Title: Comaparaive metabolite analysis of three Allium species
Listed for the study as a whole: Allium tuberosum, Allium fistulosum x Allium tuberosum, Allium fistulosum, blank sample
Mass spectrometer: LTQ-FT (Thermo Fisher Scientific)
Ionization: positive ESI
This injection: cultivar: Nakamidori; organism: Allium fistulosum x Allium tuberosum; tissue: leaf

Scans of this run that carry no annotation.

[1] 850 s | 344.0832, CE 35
Product m/z:
179.030,178.082,161.016,160.034,149.037,103.082
INTENSITY:
100,67,3,5,49,6

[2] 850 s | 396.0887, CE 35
Product m/z:
355.044,306.102,267.110,266.206,208.937,177.044,160.044
INTENSITY:
3,100,16,5,4,25,3

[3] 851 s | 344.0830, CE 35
Product m/z:
178.993,178.013,160.130,149.021,103.032
INTENSITY:
100,59,5,44,6

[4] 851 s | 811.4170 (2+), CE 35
Product m/z:
1222.578,1221.595,1165.527,1164.521,1066.467,1065.448,994.469,802.055,794.088,793.251,789.136,788.112,737.515,736.612,722.635,680.990,680.084,666.450,665.841
INTENSITY:
4,6,12,17,4,6,4,7,4,5,3,21,20,100,13,10,51,6,7

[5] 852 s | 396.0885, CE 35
Product m/z:
355.088,306.090,266.983,266.091,265.098,209.042,177.124,160.040
INTENSITY:
4,100,17,6,3,4,26,3

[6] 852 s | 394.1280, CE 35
Product m/z:
319.039,265.039,248.117,247.203,230.021,162.172
INTENSITY:
4,100,12,5,6,4

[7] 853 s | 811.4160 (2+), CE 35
Product m/z:
1222.598,1221.558,1165.568,1164.528,1066.538,1065.463,801.665,794.041,793.170,789.061,788.094,737.498,736.581,727.729,723.485,722.641,680.571,679.775,666.068
INTENSITY:
4,6,8,17,4,7,7,3,5,4,19,19,100,5,3,11,30,28,12

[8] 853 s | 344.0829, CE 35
Product m/z:
179.054,178.087,161.054,160.034,149.015,103.096
INTENSITY:
100,64,4,5,48,5

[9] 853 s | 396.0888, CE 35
Product m/z:
355.003,306.122,267.091,209.022,177.037,160.107
INTENSITY:
3,100,14,5,24,4

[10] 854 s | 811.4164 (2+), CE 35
Product m/z:
1222.625,1221.607,1166.590,1165.545,1164.536,1066.501,1065.527,994.540,801.738,793.996,793.287,788.909,788.091,737.472,736.580,728.080,723.083,722.379,681.007,680.076,666.486,665.787
INTENSITY:
4,5,5,11,16,3,7,3,6,3,6,4,18,20,100,5,10,8,9,41,8,6

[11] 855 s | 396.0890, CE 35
Product m/z:
354.984,306.161,267.003,209.068,177.099
INTENSITY:
3,100,14,4,25

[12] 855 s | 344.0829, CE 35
Product m/z:
179.113,178.075,161.102,160.045,149.025,103.067
INTENSITY:
100,69,3,5,54,5

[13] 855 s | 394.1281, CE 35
Product m/z:
319.151,265.123,248.097,247.163,229.985,162.144
INTENSITY:
5,100,11,5,7,4

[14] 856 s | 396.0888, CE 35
Product m/z:
306.106,266.995,209.014,177.045,159.996
INTENSITY:
100,13,4,27,3

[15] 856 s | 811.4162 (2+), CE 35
Product m/z:
1221.679,1165.474,1164.484,1066.524,1065.504,994.447,801.814,794.124,793.422,788.569,787.857,737.404,736.596,727.697,722.557,680.961,680.102,666.949,666.041
INTENSITY:
8,11,15,3,6,3,8,3,4,10,9,15,100,4,12,9,46,3,11

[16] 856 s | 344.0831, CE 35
Product m/z:
179.056,178.079,160.131,149.005,103.058
INTENSITY:
100,67,5,51,5

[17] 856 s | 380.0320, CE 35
Product m/z:
311.989,311.275,310.101
INTENSITY:
100,19,4

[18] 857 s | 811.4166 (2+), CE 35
Product m/z:
1222.617,1221.610,1166.667,1165.533,1164.536,1066.464,1065.506,994.652,801.764,793.940,793.244,789.068,788.093,737.504,736.586,723.077,722.366,680.949,680.031,666.072
INTENSITY:
5,6,4,11,15,4,6,4,7,3,6,4,14,20,100,8,7,9,46,12

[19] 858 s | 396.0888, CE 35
Product m/z:
306.033,267.077,208.987,177.000,160.044
INTENSITY:
100,16,4,25,3

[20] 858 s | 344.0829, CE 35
Product m/z:
179.111,178.113,160.974,160.025,149.077,103.072
INTENSITY:
100,65,3,5,53,6

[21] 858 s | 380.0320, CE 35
Product m/z:
311.978
INTENSITY:
100

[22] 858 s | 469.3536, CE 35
Product m/z:
459.948,456.791,453.945,452.121,451.032,438.331,433.175,428.172,423.182,412.976,406.987,405.052,394.308,379.005,363.086,353.193,337.084,334.989,319.157,318.237,307.110,302.797,290.211,277.226
INTENSITY:
5,4,4,6,100,5,11,9,6,4,7,10,4,5,15,9,5,5,5,4,9,4,3,4

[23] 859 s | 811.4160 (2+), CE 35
Product m/z:
1222.734,1221.512,1165.488,1164.464,1066.589,1065.469,994.560,801.701,793.625,789.060,788.078,737.544,736.610,727.700,722.644,681.107,680.073,666.531,665.791
INTENSITY:
3,6,8,12,3,5,4,7,6,4,15,15,100,4,14,6,46,7,5

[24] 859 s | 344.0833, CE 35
Product m/z:
179.070,178.021,160.092,149.092,103.105
INTENSITY:
100,60,5,48,4

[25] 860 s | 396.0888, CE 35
Product m/z:
355.035,306.147,267.149,266.205,208.952,177.065,160.065
INTENSITY:
4,100,16,5,4,25,4

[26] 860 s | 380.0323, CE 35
Product m/z:
312.024,311.277
INTENSITY:
100,15

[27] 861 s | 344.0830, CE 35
Product m/z:
179.040,178.085,161.052,160.107,149.038
INTENSITY:
100,66,3,6,48

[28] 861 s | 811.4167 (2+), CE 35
Product m/z:
1222.587,1221.597,1166.607,1165.586,1164.571,1066.499,1065.471,994.413,801.670,794.028,793.201,788.909,788.147,737.528,736.562,727.676,723.561,722.610,680.961,680.065,666.969,666.084,456.216
INTENSITY:
5,7,5,12,19,5,8,4,6,5,7,3,20,19,100,5,4,14,8,40,3,13,3

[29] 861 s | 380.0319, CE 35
Product m/z:
311.960,311.249
INTENSITY:
100,13

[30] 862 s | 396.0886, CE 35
Product m/z:
331.269,306.062,267.198,266.205,265.081,209.088,177.111,160.042
INTENSITY:
3,100,28,9,5,4,24,3

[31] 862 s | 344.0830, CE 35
Product m/z:
179.006,178.008,160.131,149.050,103.128
INTENSITY:
100,54,5,42,4

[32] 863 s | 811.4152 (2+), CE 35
Product m/z:
1222.576,1221.584,1166.624,1165.524,1164.547,1066.442,1065.449,994.483,801.758,793.591,788.962,788.085,737.486,736.576,727.743,723.585,722.624,680.609,679.904,666.594,665.776,308.264
INTENSITY:
4,7,4,12,16,4,9,4,9,9,4,20,19,100,5,4,15,30,37,9,7,3

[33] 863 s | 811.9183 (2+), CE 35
Product m/z:
1222.625,1166.583,1165.582,1164.644,1066.475,995.523,802.266,793.629,789.111,788.369,737.137,736.481,728.038,723.537,722.802,681.048,680.257,666.561,665.893
INTENSITY:
6,4,13,8,5,3,8,9,6,15,100,14,4,5,8,14,36,10,3

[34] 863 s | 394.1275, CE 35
Product m/z:
330.189,319.103,265.068,248.066,247.115,229.990,162.030
INTENSITY:
4,5,100,11,4,7,4

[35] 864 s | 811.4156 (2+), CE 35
Product m/z:
1222.620,1221.508,1166.600,1165.610,1164.593,1066.456,1065.460,994.397,801.934,801.332,794.084,793.204,789.003,788.126,737.952,737.062,736.376,727.786,723.064,722.444,681.481,680.518,679.832,666.991,666.113,439.135,308.240
INTENSITY:
8,11,5,17,28,6,11,6,7,6,8,13,4,31,6,88,100,7,12,9,3,52,44,4,21,3,6

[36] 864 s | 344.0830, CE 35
Product m/z:
179.111,178.072,160.145,149.042,103.100
INTENSITY:
100,75,4,53,5

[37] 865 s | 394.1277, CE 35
Product m/z:
330.179,319.084,265.052,248.030,247.197,229.913,162.049
INTENSITY:
3,5,100,11,4,6,3

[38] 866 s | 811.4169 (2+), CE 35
Product m/z:
1222.530,1221.510,1165.553,1164.591,1066.521,1065.506,994.515,801.696,794.063,793.173,788.625,787.870,737.477,736.621,727.780,723.437,722.655,680.551,679.907,666.142
INTENSITY:
6,7,10,16,4,7,4,6,4,7,10,11,19,100,4,3,13,27,29,11

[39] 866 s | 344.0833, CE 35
Product m/z:
179.007,178.000,161.112,160.074,149.020,103.040
INTENSITY:
100,55,4,5,47,4

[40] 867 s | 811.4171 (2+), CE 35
Product m/z:
1223.609,1222.594,1221.526,1166.643,1165.549,1164.541,1066.583,1065.475,995.503,994.452,801.625,794.399,793.794,793.099,788.593,787.935,737.181,736.406,728.547,727.661,723.695,722.623,680.961,680.074,671.454,666.533,665.778,308.109
INTENSITY:
4,9,10,5,21,27,5,14,5,4,9,5,5,18,23,14,90,100,4,9,6,19,16,90,4,15,10,4

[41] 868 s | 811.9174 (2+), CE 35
Product m/z:
1222.732,1166.509,1165.563,1164.568,1067.616,1066.571,1065.906,995.503,802.488,801.859,794.170,789.566,788.596,738.149,737.428,736.815,728.986,728.124,723.097,681.399,680.488,666.983,666.166,308.229
INTENSITY:
7,8,18,7,3,7,4,5,7,3,11,4,27,17,45,100,3,7,18,8,62,9,8,3

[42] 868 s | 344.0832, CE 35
Product m/z:
326.153,179.020,178.062,161.070,160.022,148.964,103.128
INTENSITY:
4,100,65,4,4,48,5

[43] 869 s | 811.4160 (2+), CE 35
Product m/z:
1222.575,1221.537,1166.689,1165.569,1164.574,1066.555,1065.488,994.413,801.821,794.102,793.255,789.003,788.118,737.524,736.600,727.743,722.677,680.955,680.089,666.015
INTENSITY:
5,8,4,12,18,4,10,4,7,5,8,4,19,19,100,6,15,9,49,12

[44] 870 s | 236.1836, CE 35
Product m/z:
166.089,151.030
INTENSITY:
100,8

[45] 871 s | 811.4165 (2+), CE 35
Product m/z:
1222.586,1221.569,1165.581,1164.555,1066.537,1065.503,994.512,801.754,793.997,793.175,788.638,787.946,737.454,736.616,728.107,723.103,722.373,681.023,680.102,666.077
INTENSITY:
4,7,11,16,4,8,4,5,3,8,9,11,19,100,5,8,7,9,48,13

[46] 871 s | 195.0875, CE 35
Product m/z:
177.151,138.072
INTENSITY:
6,100

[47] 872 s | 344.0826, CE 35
Product m/z:
335.316,326.033,276.044,211.027,179.001,178.070,161.118,160.146,149.022,130.095,103.119
INTENSITY:
6,8,4,3,100,68,4,4,51,6,4

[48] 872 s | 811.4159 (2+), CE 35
Product m/z:
1223.606,1222.579,1221.524,1166.505,1165.505,1164.493,1066.471,1065.475,994.329,801.892,794.144,793.170,789.010,788.087,737.882,737.027,736.290,728.552,727.679,723.567,722.581,681.444,680.518,679.822,666.712,665.904,456.264,308.238
INTENSITY:
3,7,11,7,17,28,6,12,7,10,8,12,10,35,9,94,100,5,8,5,20,4,50,44,13,15,3,5

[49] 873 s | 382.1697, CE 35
Product m/z:
314.062,312.826,220.079,202.155
INTENSITY:
71,4,100,5

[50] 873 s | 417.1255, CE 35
Product m/z:
400.107,399.070,388.067,372.080,371.059,369.989,348.090,342.131,320.039,296.176,274.012,264.231,257.083,251.132,217.126,199.105,171.154
INTENSITY:
85,46,8,100,22,5,11,3,93,10,5,14,7,7,14,7,3

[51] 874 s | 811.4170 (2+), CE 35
Product m/z:
1222.505,1221.546,1166.552,1165.548,1164.535,1066.560,1065.450,994.496,802.062,794.213,793.319,788.596,787.848,738.004,737.395,736.548,727.812,723.720,722.664,680.501,679.783,666.101
INTENSITY:
4,8,3,11,17,4,8,5,5,4,7,12,11,4,17,100,5,4,13,32,26,12
